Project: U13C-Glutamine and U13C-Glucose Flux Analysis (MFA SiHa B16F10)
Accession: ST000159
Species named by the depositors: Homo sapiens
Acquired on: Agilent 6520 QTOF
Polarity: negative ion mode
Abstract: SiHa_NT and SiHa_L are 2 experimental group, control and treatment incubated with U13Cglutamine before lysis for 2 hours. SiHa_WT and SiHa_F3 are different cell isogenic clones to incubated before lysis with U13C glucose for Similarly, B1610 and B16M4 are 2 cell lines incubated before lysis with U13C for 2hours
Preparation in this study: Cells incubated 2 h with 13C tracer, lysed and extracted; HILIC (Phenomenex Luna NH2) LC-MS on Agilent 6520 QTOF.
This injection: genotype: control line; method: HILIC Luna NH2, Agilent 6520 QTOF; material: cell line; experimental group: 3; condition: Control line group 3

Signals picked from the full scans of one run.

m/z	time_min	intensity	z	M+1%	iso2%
167.065	4.15	2.1e4	-	-	-
857.518	4.15	1.6e4	1	54	-
289.051	4.15	1.2e4	-	-	-
136.051	4.15	6.8e3	-	-	-
154.062	4.15	5.1e3	-	-	-
185.076	4.16	1.8e5	-	-	-
89.038	4.16	1.1e4	-	-	-
377.145	4.16	8.4e3	-	-	-
573.215	4.16	5.3e3	-	-	-
869.552	4.16	4.4e3	-	-	-
700.568	4.16	4.1e3	1	55	-
269.212	4.16	3.7e3	-	-	-
187.082	4.16	3.4e3	-	-	-
378.147	4.18	6.9e4	-	-	-
123.048	4.18	3.2e4	-	-	-
92.035	4.20	6.2e4	-	-	-
118.041	4.20	3.5e4	-	-	-
179.056	4.20	2.4e4	-	-	-
807.505	4.20	3.8e3	-	-	-
342.158	4.21	5.0e3	1	26	-
909.552	4.21	4.1e3	-	-	-
871.549	4.21	3.6e3	1	55	-
895.575	4.21	3.6e3	1	58	-
61.021	4.23	2.9e4	-	-	-
149.054	4.23	1.4e4	-	-	-
184.072	4.23	1.1e4	-	-	-
859.534	4.23	1.1e4	1	78	-
833.520	4.23	1.0e4	1	57	-
564.229	4.23	9.1e3	-	-	-
912.565	4.23	3.6e3	-	-	-
105.038	4.25	1.2e4	-	-	-
157.036	4.25	5.8e3	-	-	-
110.045	4.25	4.5e3	-	-	-
301.151	4.26	1.3e4	-	-	-
74.025	4.26	1.0e4	-	-	-
836.532	4.28	9.9e3	1	44	-
911.566	4.28	3.7e3	-	-	-
296.135	4.30	2.3e4	-	-	-
720.496	4.30	1.3e4	-	-	-
304.159	4.30	4.2e3	-	-	-
810.513	4.31	3.7e3	1	45	-
283.140	4.31	3.5e3	-	-	-
886.551	4.35	3.7e4	-	-	-
88.041	4.35	1.3e4	-	-	-
888.566	4.35	1.1e4	-	-	-
302.155	4.36	2.1e5	1	7	-
285.110	4.36	5.6e3	-	-	-
199.170	4.38	3.7e3	1	23	-
290.041	4.38	3.5e3	-	-	-
885.549	4.40	6.2e4	-	-	-
297.139	4.40	3.7e3	-	-	-
889.573	4.41	4.7e3	1	60	32
864.563	4.43	1.2e4	1	49	-
835.535	4.43	8.6e3	-	-	-
269.146	4.43	7.2e3	1	19	-
838.543	4.43	6.9e3	-	-	-
283.129	4.43	3.7e3	-	-	-
861.554	4.45	2.1e4	1	59	-
293.175	4.45	6.2e3	-	-	-
778.558	4.51	3.6e3	-	-	-
283.120	4.55	4.1e3	-	-	-
328.144	4.58	5.7e3	-	-	-
290.039	4.61	3.5e3	-	-	-
255.132	4.65	8.6e3	1	15	-
470.227	4.66	5.8e3	-	-	-
116.072	4.68	4.5e5	1	7	-
405.153	4.71	1.4e4	-	-	-
271.102	4.71	1.2e4	1	19	11
285.105	4.71	6.4e3	-	-	-
599.231	4.71	4.1e3	1	49	26
847.612	4.73	5.6e3	1	60	-
465.172	4.73	5.0e3	1	38	-
791.560	4.75	5.6e3	-	-	-
171.138	4.76	6.0e3	-	-	-
792.549	4.78	4.1e3	-	-	-
790.557	4.81	1.1e4	-	-	-
406.155	4.81	5.3e3	-	-	-
373.130	4.81	4.4e3	-	-	-
157.123	4.85	2.3e4	-	-	-
738.514	4.85	5.1e3	-	-	-
285.099	4.88	6.2e3	-	-	-
317.131	4.90	4.3e3	-	-	-
350.154	4.91	4.7e4	-	-	-
887.563	4.93	1.5e4	-	-	-
746.512	4.95	1.0e4	-	-	-
351.153	4.95	6.4e3	-	-	-
344.134	5.00	7.5e3	-	-	-
817.578	5.01	4.1e3	-	-	-
164.071	5.03	3.2e5	-	-	-
764.525	5.03	8.8e3	1	57	-
688.491	5.03	4.2e3	1	46	13
147.045	5.06	1.8e4	-	-	-
519.177	5.06	8.6e3	-	-	-
816.575	5.06	7.7e3	-	-	-
772.528	5.06	5.8e3	-	-	-
518.227	5.06	4.2e3	-	-	-
333.092	5.08	2.5e4	-	-	-
714.507	5.08	8.8e3	1	46	-
289.097	5.10	8.1e3	1	21	-
165.074	5.11	3.2e4	-	-	-
334.125	5.11	1.4e4	-	-	-
389.162	5.11	1.2e4	-	-	-
129.056	5.11	9.4e3	-	-	-
317.126	5.11	4.2e3	-	-	-
390.155	5.11	4.1e3	-	-	-
192.048	5.13	2.7e4	1	22	-
335.112	5.15	3.2e3	-	-	-
493.195	5.16	1.6e4	-	-	-
866.578	5.16	4.7e3	-	-	-
283.114	5.18	4.8e3	-	-	-
356.135	5.18	3.6e3	-	-	-
203.082	5.23	8.6e4	1	15	2
484.224	5.23	6.3e3	-	-	-
498.288	5.23	5.9e3	1	33	-
376.143	5.23	4.3e3	-	-	-
171.103	5.25	9.4e3	1	11	-
323.106	5.25	5.6e3	1	27	-
229.133	5.30	1.1e4	-	-	-
307.112	5.31	1.4e5	1	19	7
148.043	5.31	5.1e4	-	-	-
615.230	5.31	1.5e4	1	35	18
863.565	5.31	1.4e4	-	-	-
641.209	5.31	5.9e3	1	38	22
345.089	5.33	4.8e3	-	-	-
343.089	5.35	9.9e3	-	-	-
723.514	5.46	5.4e3	-	-	-
740.522	5.55	3.6e3	1	50	-
61.989	5.58	8.9e3	-	-	-
114.056	5.61	4.6e3	-	-	-
722.512	5.63	1.0e4	-	-	-
370.107	5.65	2.6e4	1	21	-
749.531	5.68	7.2e3	-	-	-
804.576	5.70	4.5e3	-	-	-
748.528	5.83	1.5e4	-	-	-
842.590	5.86	3.3e3	-	-	-
229.129	6.01	4.7e3	-	-	-
774.543	6.05	4.0e3	-	-	-
750.540	6.06	4.0e3	-	-	-
248.972	6.21	5.3e3	-	-	-
599.317	6.23	5.2e3	-	-	-
223.050	6.30	3.5e3	-	-	-
597.303	6.31	5.1e3	-	-	-
600.316	6.31	4.0e3	-	-	-
389.125	6.36	1.1e4	-	-	-
242.080	6.36	4.6e3	-	-	-
247.042	6.40	3.4e3	-	-	-
441.133	6.41	4.5e3	-	-	-
391.123	6.41	4.5e3	-	-	-
221.053	6.43	6.5e3	-	-	-
136.936	6.43	4.2e3	-	-	-
172.957	6.45	2.4e4	-	-	-
353.148	6.45	7.9e3	-	-	-
371.059	6.50	3.0e4	1	25	-
316.118	6.50	7.2e3	-	-	-
193.059	6.60	3.3e3	-	-	-
764.579	6.65	8.3e3	1	50	-
792.572	6.66	4.4e3	-	-	-
279.080	6.66	3.2e3	1	25	-
766.557	6.68	4.9e3	-	-	-
154.947	6.76	1.5e4	-	-	-
130.053	6.78	5.0e3	-	-	-
806.499	6.80	3.8e3	-	-	-
573.484	6.81	4.7e3	-	-	-
574.480	6.86	5.4e3	1	38	-
818.591	6.91	2.7e4	1	49	39
572.480	6.91	1.2e4	-	-	-
536.504	6.98	7.8e3	-	-	-
821.582	6.98	5.2e3	-	-	-
808.517	7.00	4.9e3	-	-	-
242.175	7.01	4.7e3	1	20	-
211.077	7.06	3.8e3	-	-	-
405.155	7.08	1.2e4	-	-	-
834.529	7.08	8.8e3	1	49	-
160.043	7.08	4.0e3	-	-	-
596.525	7.11	7.4e3	1	44	-
465.172	7.11	3.7e3	-	-	-
192.066	7.15	3.2e4	-	-	-
406.156	7.15	5.1e3	-	-	-
836.542	7.16	4.1e3	-	-	-
193.063	7.21	6.3e3	-	-	-
939.645	7.21	3.6e3	-	-	-
716.522	7.25	9.4e3	-	-	-
810.527	7.26	5.6e3	-	-	-
619.431	7.26	3.6e3	-	-	-
202.048	7.28	5.0e3	-	-	-
392.137	7.28	3.5e3	-	-	-
172.097	7.30	3.3e3	-	-	-
717.526	7.31	4.3e3	-	-	-
383.122	7.31	3.6e3	1	31	-
616.429	7.33	7.2e3	1	43	-
618.429	7.36	8.0e3	-	-	-
176.040	7.38	9.5e3	-	-	-
743.541	7.43	5.9e3	-	-	-
844.606	7.48	5.4e3	-	-	-
478.163	7.50	4.0e3	-	-	-
163.039	7.55	5.5e3	-	-	-
327.062	7.58	6.5e3	-	-	-
146.027	7.60	4.6e3	-	-	-
343.036	7.60	3.4e3	-	-	-
742.538	7.66	1.2e4	-	-	-
